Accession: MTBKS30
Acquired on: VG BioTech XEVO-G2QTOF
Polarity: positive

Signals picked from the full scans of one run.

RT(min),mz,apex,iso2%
8.13,468.244,2.5e2,-
8.13,102.011,1.2e2,-
8.13,467.247,6.8e2,-
8.13,431.219,6.3e2,-
8.13,147.929,2.5e2,-
8.13,419.254,2.4e2,-
8.13,269.194,2.1e2,-
8.13,156.991,1.4e2,-
8.16,500.349,1.7e2,-
8.16,472.320,1.4e2,-
8.16,437.283,1.4e2,-
8.16,184.984,5.1e2,-
8.16,437.268,4.0e2,-
8.16,498.318,3.9e2,-
8.16,435.245,3.2e2,-
8.16,472.305,2.0e2,-
8.17,500.339,2.7e2,-
8.17,453.268,5.4e2,-
8.17,493.221,1.4e2,-
8.18,265.159,3.2e2,-
8.18,163.041,2.4e2,-
8.18,451.243,1.9e2,-
8.18,487.291,1.7e2,-
8.18,439.290,1.5e2,-
8.19,130.966,1.4e2,-
8.19,498.309,3.2e2,-
8.19,491.223,2.9e2,-
8.19,153.125,1.9e2,-
8.19,493.237,1.6e2,-
8.20,453.263,5.2e2,-
8.20,435.250,4.1e2,-
8.20,283.164,2.4e2,-
8.20,325.237,6.5e2,-
8.20,514.319,3.8e2,-
8.20,486.281,3.6e2,-
8.20,233.191,2.9e2,-
8.20,142.120,2.5e2,-
8.21,525.243,2.4e2,-
8.21,451.252,1.7e2,-
8.21,471.278,1.3e2,-
8.21,470.282,2.6e2,-
8.21,439.280,1.3e2,-
8.22,215.178,1.8e2,-
8.22,279.232,1.7e2,-
8.22,211.168,1.7e2,-
8.22,112.518,1.5e2,-
8.22,307.226,1.9e2,-
8.22,295.203,1.9e2,-
8.22,156.989,1.6e2,-
8.23,435.244,1.7e2,-
8.23,269.189,2.4e2,-
8.24,498.326,1.6e2,-
8.24,281.247,2.8e2,-
8.24,142.124,2.0e2,-
8.24,177.050,1.4e2,-
8.25,188.956,2.5e2,-
8.25,415.207,1.7e2,-
8.25,141.981,2.3e2,-
8.26,267.169,1.9e2,-
8.26,484.237,1.7e2,-
8.26,624.289,1.4e2,-
8.26,91.503,1.6e2,-
8.26,163.038,1.5e2,-
8.26,213.184,1.3e2,-
8.26,110.022,1.3e2,-
8.27,158.962,3.2e2,-
8.27,490.312,1.7e2,-
8.27,148.060,1.7e2,-
8.27,224.155,1.4e2,-
8.27,94.044,1.8e2,-
8.27,483.236,1.8e2,-
8.27,190.955,1.3e2,-
8.28,285.184,1.8e2,-
8.28,171.099,1.7e2,-
8.28,142.124,2.0e2,-
8.28,251.199,1.7e2,-
8.28,453.266,1.4e2,-
8.28,139.987,3.5e2,-
8.28,113.016,2.1e2,-
8.29,158.959,2.9e2,-
8.30,147.930,1.8e2,-
8.30,511.242,1.5e2,-
8.30,90.505,3.6e2,-
8.30,111.118,2.5e2,-
8.30,91.504,1.7e2,-
8.30,267.177,2.2e2,-
8.30,163.035,1.7e2,-
8.30,195.990,1.4e2,-
8.33,199.169,2.3e2,-
8.33,186.981,2.2e2,-
8.33,147.934,1.4e2,-
8.33,111.115,2.0e2,-
8.34,184.986,4.6e2,-
8.34,279.234,3.4e2,-
8.34,199.179,1.5e2,-
8.34,419.257,2.8e2,-
8.35,223.991,1.4e2,-
8.35,142.123,2.3e2,-
8.35,188.955,1.7e2,-
8.35,251.199,1.6e2,-
8.35,295.233,1.3e2,-
8.35,158.003,3.4e2,-
8.35,113.019,1.5e2,-
8.36,158.961,3.9e2,-
8.36,295.223,1.7e2,-
8.36,500.331,1.4e2,-
8.36,279.231,2.6e2,-
8.36,281.244,2.6e2,-
8.36,186.955,1.7e2,-
8.36,190.959,1.7e2,-
8.36,213.186,1.5e2,-
8.37,90.508,2.6e2,-
8.37,420.259,1.6e2,-
8.37,659.372,2.0e2,-
8.37,350.174,1.8e2,-
8.38,267.175,4.6e2,-
8.38,368.154,2.9e2,-
8.38,142.120,1.9e2,-
8.38,91.505,1.9e2,-
8.38,423.283,1.3e2,-
8.38,367.149,6.0e2,-
8.38,147.930,1.3e2,-
8.39,171.149,2.1e2,-
8.39,497.310,4.1e2,-
8.39,281.249,2.9e2,-
8.39,453.264,2.7e2,-
8.39,110.019,2.5e2,-
8.40,694.400,2.8e2,-
8.40,335.259,2.7e2,-
8.40,715.327,3.0e2,-
8.40,354.277,2.7e2,-
8.40,351.183,1.4e2,-
8.41,261.221,4.6e2,-
8.41,182.962,1.3e2,-
8.41,449.232,1.3e2,-
8.41,695.402,1.5e2,-
8.42,139.991,1.9e2,-
8.42,453.257,1.6e2,-
8.42,158.003,2.2e2,-
8.42,367.655,1.9e2,-
8.42,143.038,1.3e2,-
8.43,156.988,2.0e2,-
8.44,169.081,1.9e2,-
8.44,199.166,1.7e2,-
8.44,211.167,1.4e2,-
8.44,128.109,1.4e2,-
8.44,158.961,3.1e2,-
8.44,608.292,1.7e2,-
8.45,279.226,2.4e2,-
8.45,147.929,1.4e2,-
8.45,281.248,3.5e2,-
8.45,190.956,1.5e2,-
8.46,153.127,1.6e2,-
8.46,335.203,1.4e2,-
8.46,488.305,1.2e2,-
8.46,110.019,2.2e2,-
8.46,297.248,1.6e2,-
8.46,130.045,1.4e2,-
8.47,113.017,2.0e2,-
8.47,195.996,1.7e2,-
8.50,158.005,3.4e2,-
8.50,498.322,3.2e2,-
8.50,476.274,3.1e2,-
8.50,267.176,2.4e2,-
8.50,213.181,1.7e2,-
8.50,94.046,1.4e2,-
8.50,188.953,1.3e2,-
8.50,102.032,1.3e2,-
8.50,297.242,2.6e2,-
8.50,417.237,2.5e2,-
8.50,223.985,1.6e2,-
8.50,199.168,1.2e2,-
8.50,279.232,3.2e2,-
8.50,453.264,3.0e2,-
8.50,227.195,1.8e2,-
8.50,435.259,1.5e2,-
8.51,342.300,1.3e2,-
8.51,493.274,1.4e2,-
8.52,213.148,1.4e2,-
8.53,470.290,2.4e2,-
8.53,130.008,1.8e2,-
8.53,188.958,1.7e2,-
8.54,153.125,1.4e2,-
8.54,156.991,1.7e2,-
8.54,267.178,1.6e2,-
8.55,184.988,3.9e2,-
8.55,295.226,1.6e2,-
8.55,492.269,1.5e2,-
8.55,297.237,1.3e2,-
8.57,519.337,3.0e2,-
8.57,158.001,2.5e2,-
8.57,149.928,2.0e2,-
8.57,113.019,1.7e2,-
8.57,329.246,1.5e2,-
8.57,211.168,1.3e2,-
8.57,186.954,1.7e2,-
8.57,186.982,2.8e2,-
8.57,112.518,2.5e2,-
8.57,297.247,2.3e2,-
8.57,455.270,1.2e2,-
